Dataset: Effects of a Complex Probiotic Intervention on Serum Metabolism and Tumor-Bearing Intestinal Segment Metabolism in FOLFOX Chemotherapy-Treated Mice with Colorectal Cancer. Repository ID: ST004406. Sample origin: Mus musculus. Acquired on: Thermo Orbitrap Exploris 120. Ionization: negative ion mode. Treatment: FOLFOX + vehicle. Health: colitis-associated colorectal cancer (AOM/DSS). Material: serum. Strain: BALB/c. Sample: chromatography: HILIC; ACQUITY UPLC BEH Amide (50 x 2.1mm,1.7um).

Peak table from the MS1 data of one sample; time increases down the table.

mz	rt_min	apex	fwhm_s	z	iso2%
529.289	2.04	2.8e5	3	-	-
223.039	2.04	2.2e5	4	-	-
289.036	2.04	2.1e5	3	-	-
275.057	2.04	2.0e5	5	-	-
537.254	2.05	8.7e5	3	-	-
564.290	2.05	7.1e5	3	-	-
510.235	2.05	6.5e5	3	-	-
553.229	2.05	6.0e5	3	-	-
632.355	2.05	2.8e5	4	-	-
187.001	2.05	2.0e5	8	-	-
464.313	2.05	2.0e5	3	-	-
512.233	2.05	1.8e5	3	-	-
923.502	2.06	1.6e6	4	1	-
925.515	2.06	1.3e6	3	1	-
610.370	2.06	8.1e5	5	1	-
291.056	2.06	7.7e5	5	-	-
927.533	2.06	6.6e5	3	-	-
656.355	2.06	4.0e5	5	1	-
450.261	2.06	2.9e5	3	-	-
219.009	2.06	2.2e5	5	-	-
737.535	2.06	1.6e5	5	-	-
269.978	2.06	1.6e5	5	-	-
419.047	2.06	1.6e5	6	-	-
848.598	2.06	1.5e5	4	-	-
326.004	2.06	1.4e5	4	-	-
233.154	2.06	1.2e5	29	-	-
307.034	2.07	1.9e6	5	1	-
115.020	2.07	1.4e6	7	-	-
901.543	2.07	1.0e6	3	1	18
71.014	2.07	9.3e5	4	-	-
270.974	2.07	6.5e5	7	-	-
791.589	2.07	6.1e5	6	1	-
507.222	2.07	4.7e5	2	-	-
146.982	2.07	3.9e5	6	-	-
288.985	2.07	2.4e5	7	-	-
201.801	2.07	2.1e5	3	-	-
269.086	2.07	1.7e5	6	-	-
279.998	2.07	1.6e5	5	-	-
172.018	2.07	1.5e5	6	-	-
197.807	2.08	1.7e6	3	-	-
195.810	2.08	1.4e6	3	-	-
199.804	2.08	1.2e6	3	-	-
179.055	2.08	9.7e5	5	-	-
438.297	2.08	8.3e5	3	-	-
672.350	2.08	7.8e5	3	-	-
397.072	2.08	5.5e5	3	-	-
448.178	2.08	4.5e5	3	-	-
396.076	2.08	3.4e5	2	-	-
114.024	2.08	3.3e5	8	-	-
252.979	2.08	2.4e5	5	-	-
255.821	2.08	2.4e5	3	-	-
642.340	2.08	2.2e5	3	-	-
846.582	2.08	2.2e5	5	-	-
925.746	2.08	2.0e5	4	-	-
645.315	2.08	1.9e5	3	-	-
189.054	2.08	1.9e5	5	-	-
162.956	2.08	1.8e5	7	-	-
257.818	2.08	1.7e5	4	-	-
313.050	2.08	1.4e5	5	-	-
162.982	2.08	1.1e5	12	-	-
89.003	2.09	8.8e5	3	-	-
190.051	2.09	6.6e5	7	-	-
874.614	2.09	2.1e5	5	-	-
218.014	2.09	1.6e5	5	-	-
377.195	2.10	4.6e5	3	-	-
174.001	2.10	3.1e5	7	-	-
119.947	2.10	2.7e5	18	-	-
330.202	2.10	1.8e5	3	-	-
148.979	2.10	1.4e5	7	-	-
305.142	2.10	1.4e5	4	-	-
91.028	2.11	2.0e6	3	-	-
187.048	2.11	1.7e6	9	-	-
618.340	2.11	2.4e5	3	1	-
239.076	2.11	1.0e5	3	-	-
75.008	2.11	7.8e4	11	-	-
540.271	2.13	6.8e5	3	-	-
269.248	2.13	2.2e5	68	-	-
129.055	2.13	1.1e5	11	-	-
261.046	2.13	1.1e5	3	-	-
256.093	2.13	1.1e5	5	-	-
626.344	2.13	9.5e4	3	-	-
309.279	2.13	8.2e4	58	-	-
581.363	2.13	6.7e4	3	-	-
142.050	2.14	7.5e5	3	-	-
171.027	2.14	6.9e5	9	-	-
249.078	2.14	5.0e5	5	-	-
628.381	2.14	2.5e5	2	-	-
158.060	2.14	1.7e5	5	-	-
762.583	2.14	1.3e5	5	-	-
273.170	2.14	1.0e5	3	-	-
199.170	2.14	6.7e4	49	-	-
205.159	2.14	6.7e4	7	-	-
173.025	2.14	6.1e4	3	-	-
141.016	2.15	1.3e6	5	-	-
91.028	2.15	1.1e6	4	-	-
598.371	2.15	7.5e5	6	1	-
131.071	2.15	4.4e5	4	-	-
151.061	2.15	4.1e5	5	-	-
156.990	2.15	4.1e5	5	-	-
516.272	2.15	2.5e5	3	-	-
816.573	2.15	1.9e5	6	1	-
864.573	2.15	1.4e5	9	1	-
844.605	2.15	1.2e5	15	1	-
417.321	2.15	1.2e5	61	-	-
683.099	2.15	1.1e5	28	-	-
97.040	2.15	9.5e4	7	-	-
121.029	2.15	9.4e4	9	-	-
116.035	2.15	7.8e4	10	-	-
868.604	2.15	6.1e4	9	-	-
134.894	2.16	4.8e5	15	-	-
155.009	2.16	3.7e5	3	-	-
269.054	2.16	1.8e5	4	-	-
225.926	2.16	1.4e5	14	-	-
222.076	2.16	1.2e5	3	-	-
619.456	2.16	8.7e4	8	-	-
892.604	2.16	8.5e4	7	-	-
242.175	2.16	6.0e4	22	-	-
224.004	2.16	5.2e4	6	-	-
841.577	2.16	4.8e4	10	-	-
148.970	2.16	4.6e4	13	-	-
296.072	2.17	4.0e5	4	-	-
111.019	2.17	2.6e5	4	-	-
239.986	2.17	1.6e5	4	-	-
321.049	2.17	1.4e5	4	-	-
211.946	2.17	1.1e5	14	-	-
154.947	2.17	1.1e5	14	-	-
233.077	2.17	1.0e5	4	-	-
622.370	2.17	9.1e4	4	-	-
246.980	2.17	8.7e4	28	-	-
271.051	2.17	8.5e4	4	-	-
135.894	2.17	8.1e4	7	-	-
303.126	2.17	7.2e4	3	-	-
305.071	2.17	6.6e4	4	-	-
642.090	2.17	6.6e4	65	-	-
216.880	2.17	5.3e4	10	-	-
151.948	2.17	4.0e4	11	-	-
101.061	2.17	3.9e4	12	-	-
208.985	2.17	3.6e4	12	-	-
245.042	2.18	1.8e6	3	-	-
147.066	2.18	7.8e5	4	-	-
185.042	2.18	7.0e5	4	-	-
231.027	2.18	5.6e5	4	-	-
207.086	2.18	5.5e5	3	-	-
335.065	2.18	4.1e5	3	-	-
305.054	2.18	3.4e5	3	-	-
261.028	2.18	3.2e5	4	-	-
626.402	2.18	3.2e5	3	-	-
129.036	2.18	2.1e5	2	-	-
607.347	2.18	1.8e5	2	-	-
136.891	2.18	1.8e5	12	-	-
805.606	2.18	1.3e5	3	-	-
193.071	2.18	1.3e5	4	-	-
291.039	2.18	1.2e5	4	-	-
262.024	2.18	1.2e5	3	-	-
188.017	2.18	1.1e5	2	-	-
160.998	2.18	1.1e5	4	-	-
99.008	2.18	1.0e5	12	-	-
286.034	2.18	9.5e4	4	-	-
171.102	2.18	8.4e4	18	-	-
177.040	2.18	8.2e4	8	-	-
223.797	2.18	6.2e4	5	-	-
860.537	2.18	5.8e4	4	-	-
861.601	2.18	4.9e4	3	-	-
264.021	2.18	4.5e4	9	-	-
171.831	2.18	4.5e4	10	-	-
189.040	2.20	2.0e6	3	-	-
407.279	2.20	7.4e5	4	1	-
301.072	2.20	6.1e5	3	-	-
287.057	2.20	4.6e5	4	-	-
570.340	2.20	2.5e5	4	-	-
245.083	2.20	2.3e5	3	-	-
129.019	2.20	1.4e5	6	-	-
134.865	2.20	1.2e5	35	-	-
283.255	2.20	1.0e5	6	-	-
497.309	2.20	9.1e4	4	-	-
116.928	2.20	7.4e4	16	-	-
143.107	2.20	5.1e4	7	-	-
199.133	2.20	4.9e4	9	-	-
246.096	2.20	4.4e4	12	-	-
88.004	2.20	4.1e4	12	-	-
594.340	2.21	2.4e5	4	-	-
246.991	2.21	2.3e5	2	-	-
255.159	2.21	2.1e5	4	-	-
243.898	2.21	1.5e5	17	-	-
165.837	2.21	8.5e4	14	-	-
283.190	2.21	6.4e4	10	-	-
157.123	2.21	4.3e4	46	-	-
209.948	2.22	6.4e5	15	-	-
302.054	2.22	2.6e5	3	-	-
277.110	2.22	1.1e5	3	-	-
163.840	2.22	8.7e4	12	-	-
187.027	2.22	7.7e4	5	-	-
245.894	2.22	7.4e4	10	-	-
173.026	2.22	7.1e4	9	-	-
187.059	2.22	6.0e4	4	-	-
138.019	2.22	6.0e4	7	-	-
118.992	2.22	5.7e4	16	-	-
170.833	2.22	5.5e4	23	-	-
232.997	2.22	5.2e4	6	-	-
311.222	2.22	3.2e4	11	-	-
195.932	2.22	3.1e4	17	-	-
218.876	2.22	3.1e4	6	-	-
214.996	2.22	2.7e4	11	-	-
98.395	2.22	2.1e4	4	-	-
104.043	2.23	1.6e6	4	-	-
117.055	2.23	2.2e5	4	-	-
127.001	2.23	1.8e5	7	-	-
187.032	2.23	1.8e5	5	-	-
275.057	2.23	8.3e4	6	-	-
187.056	2.23	7.5e4	4	-	-
169.833	2.23	6.0e4	12	-	-
142.975	2.23	5.6e4	6	-	-
243.967	2.23	5.5e4	4	-	-
157.011	2.23	4.8e4	6	-	-
92.928	2.23	4.0e4	7	-	-
153.992	2.23	3.5e4	14	-	-
842.589	2.23	3.4e4	8	-	-
327.253	2.23	2.9e4	16	-	-
172.030	2.23	2.9e4	7	-	-
281.175	2.23	2.6e4	9	-	-
231.943	2.23	2.6e4	12	-	-
269.978	2.23	2.4e4	4	-	-
187.062	2.23	2.4e4	5	-	-
73.029	2.25	1.2e6	4	-	-
245.092	2.25	2.1e5	19	-	-
202.987	2.25	2.1e5	6	-	-
540.329	2.25	1.6e5	4	1	-
235.038	2.25	1.2e5	3	-	-
133.031	2.25	4.8e4	8	-	-
564.329	2.25	4.5e4	4	-	-
111.008	2.25	2.6e4	10	-	-
120.020	2.25	2.5e4	23	-	-
568.361	2.26	1.3e5	5	-	-
231.067	2.26	1.1e5	7	-	-
747.564	2.26	1.1e5	4	-	-
158.118	2.26	1.1e5	3	-	-
802.558	2.26	9.1e4	4	-	-
509.238	2.26	8.7e4	3	-	-
288.083	2.26	8.0e4	3	-	-
129.019	2.26	7.1e4	4	-	-
289.036	2.26	7.0e4	10	-	-
830.589	2.26	6.9e4	4	-	-
189.113	2.26	6.7e4	3	-	-
188.971	2.26	6.5e4	3	-	-
207.050	2.26	5.6e4	4	-	-
135.921	2.26	4.3e4	9	-	-
144.045	2.26	4.0e4	9	-	-
135.031	2.26	3.5e4	32	-	-
187.009	2.26	3.3e4	4	-	-
225.185	2.26	2.8e4	34	-	-
846.618	2.26	2.7e4	11	-	-
259.062	2.26	2.7e4	4	-	-
306.057	2.27	1.5e6	4	1	-
328.039	2.27	7.6e5	4	1	-
242.077	2.27	6.7e5	4	1	-
109.040	2.27	2.2e5	7	-	-
395.099	2.27	2.0e5	7	-	-
344.013	2.27	1.7e5	4	-	-
153.030	2.27	1.5e5	4	-	-
301.020	2.27	1.5e5	4	-	-
218.121	2.27	1.2e5	3	-	-
487.130	2.27	9.8e4	2	-	-
183.041	2.27	9.5e4	4	-	-
188.092	2.27	9.0e4	3	-	-
350.064	2.27	7.4e4	4	-	-
355.075	2.27	5.8e4	3	-	-
265.043	2.27	5.1e4	4	-	-
394.102	2.27	4.9e4	4	-	-
480.077	2.27	4.6e4	4	-	-
302.098	2.27	4.1e4	3	-	-
401.971	2.27	3.4e4	4	-	-
269.057	2.27	3.3e4	3	-	-
244.058	2.27	3.3e4	3	-	-
669.085	2.27	3.1e4	4	-	-
115.076	2.27	2.5e4	8	-	-
269.066	2.28	1.5e5	3	-	-
162.939	2.28	1.3e5	26	-	-
335.078	2.28	3.8e4	6	-	-
325.064	2.28	3.3e4	3	-	-
819.593	2.28	3.1e4	14	-	-
255.046	2.28	3.1e4	25	-	-
383.093	2.28	2.6e4	16	-	-
599.318	2.29	4.6e4	4	-	-
146.024	2.29	3.9e4	37	-	-
182.929	2.29	2.8e4	6	-	-
249.185	2.29	2.6e4	3	-	-
125.035	2.29	2.2e4	20	-	-
393.263	2.31	1.1e5	5	-	-
190.858	2.31	1.0e5	11	-	-
871.687	2.31	5.5e4	8	1	-
253.030	2.31	4.9e4	36	-	-
222.951	2.31	4.6e4	24	-	-
213.882	2.31	3.6e4	7	-	-
192.958	2.31	2.9e4	18	-	-
869.672	2.31	2.6e4	5	-	-
217.052	2.32	4.0e5	8	1	-
357.213	2.32	1.3e5	3	-	-
167.013	2.32	7.3e4	5	-	-
307.154	2.32	4.4e4	3	-	-
212.111	2.32	3.1e4	16	-	-
83.025	2.32	2.9e4	13	-	-
143.071	2.32	2.3e4	22	-	-
119.035	2.33	2.7e5	11	-	-
843.657	2.33	1.7e5	3	1	20
841.641	2.33	1.0e5	2	-	-
216.981	2.33	9.6e4	4	-	-
216.055	2.33	9.5e4	9	-	-
172.957	2.33	3.7e4	35	-	-
308.001	2.33	3.5e4	22	-	-
223.027	2.33	3.4e4	40	-	-
308.088	2.33	3.3e4	11	-	-
122.975	2.33	2.9e4	16	-	-
182.003	2.33	2.8e4	17	-	-
148.040	2.33	2.7e4	18	-	-
204.012	2.33	2.6e4	8	-	-
265.074	2.33	2.2e4	18	-	-
249.095	2.33	2.1e4	13	-	-
145.014	2.35	1.5e5	26	-	-
274.104	2.35	5.6e4	16	-	-
137.024	2.35	3.9e4	11	-	-
357.135	2.35	3.1e4	5	-	-
789.611	2.35	2.2e4	9	-	-
230.996	2.36	1.3e6	3	1	5
277.073	2.36	2.4e5	9	1	-
815.626	2.36	1.1e5	3	-	-
410.200	2.36	9.8e4	3	-	-
276.077	2.36	6.7e4	10	-	-
252.978	2.36	6.3e4	4	-	-
353.929	2.36	6.2e4	3	-	-
337.955	2.36	3.7e4	3	-	-
315.974	2.36	3.5e4	4	-	-
267.159	2.36	3.1e4	4	-	-
227.103	2.37	9.5e4	4	-	-
269.175	2.37	4.2e4	6	-	-
223.170	2.37	2.5e4	17	-	-
267.090	2.37	2.4e4	23	-	-
311.000	2.37	2.2e4	4	-	-
141.016	2.39	1.5e6	5	-	-
98.024	2.39	5.3e5	8	-	-
412.215	2.39	6.5e4	4	-	-
283.077	2.41	1.7e6	5	1	2
220.082	2.41	5.2e4	9	-	-
186.077	2.41	3.9e4	6	-	-
280.103	2.41	2.4e4	5	-	-
213.882	2.41	2.1e4	9	-	-
215.032	2.42	4.7e5	9	1	34
256.059	2.42	4.6e5	5	1	33
242.051	2.42	3.8e5	9	1	-
386.200	2.42	2.6e5	4	1	-
188.082	2.42	1.4e5	5	-	-
255.214	2.42	3.4e4	10	-	-
349.057	2.42	3.4e4	5	-	-
690.289	2.44	3.1e5	5	-	-
285.093	2.44	1.7e5	4	-	-
982.527	2.44	1.2e5	3	-	-
525.033	2.44	7.7e4	3	-	-
258.074	2.44	6.3e4	4	-	-
236.078	2.44	6.0e4	5	-	-
144.103	2.44	4.9e4	4	-	-
222.098	2.44	4.2e4	5	-	-
984.538	2.44	3.8e4	4	-	-
227.139	2.44	2.7e4	8	-	-
346.025	2.44	2.3e4	8	-	-
384.184	2.45	5.5e5	4	1	-
643.287	2.45	3.2e5	2	-	-
666.289	2.45	1.5e5	4	-	-
367.104	2.45	3.3e4	8	-	-
412.183	2.45	2.6e4	9	-	-
130.051	2.46	5.7e5	3	-	-
253.092	2.46	3.9e5	4	1	-
193.071	2.46	2.2e5	4	-	-
88.040	2.46	1.3e5	4	-	-
217.877	2.46	5.0e4	19	-	-
229.007	2.46	4.5e4	8	-	-
291.088	2.46	4.4e4	3	-	-
327.071	2.46	2.6e4	5	-	-
300.119	2.46	2.4e4	3	-	-
599.319	2.47	3.3e5	2	-	-
537.233	2.47	1.1e5	3	-	-
202.108	2.47	8.9e4	3	-	-
242.014	2.47	3.6e4	23	-	-
251.095	2.47	2.7e4	6	-	-
261.007	2.49	6.9e4	5	-	-
244.896	2.49	4.2e4	13	-	-
595.287	2.50	6.5e5	3	-	-
103.035	2.51	1.3e6	8	-	-
382.168	2.51	3.3e4	5	-	-
643.287	2.53	1.6e6	3	1	13
360.184	2.53	1.2e5	3	-	-
352.970	2.53	4.1e4	4	-	-
105.989	2.53	4.0e4	23	-	-
544.266	2.53	2.8e4	5	-	-
236.991	2.53	2.6e4	14	-	-
205.994	2.53	2.1e4	18	-	-
98.024	2.54	1.8e6	11	1	-
395.099	2.54	5.9e5	3	1	-
109.040	2.54	5.8e5	28	1	-
701.290	2.54	4.8e5	3	-	-
165.005	2.54	4.2e5	4	-	-
704.264	2.54	3.9e5	3	-	-
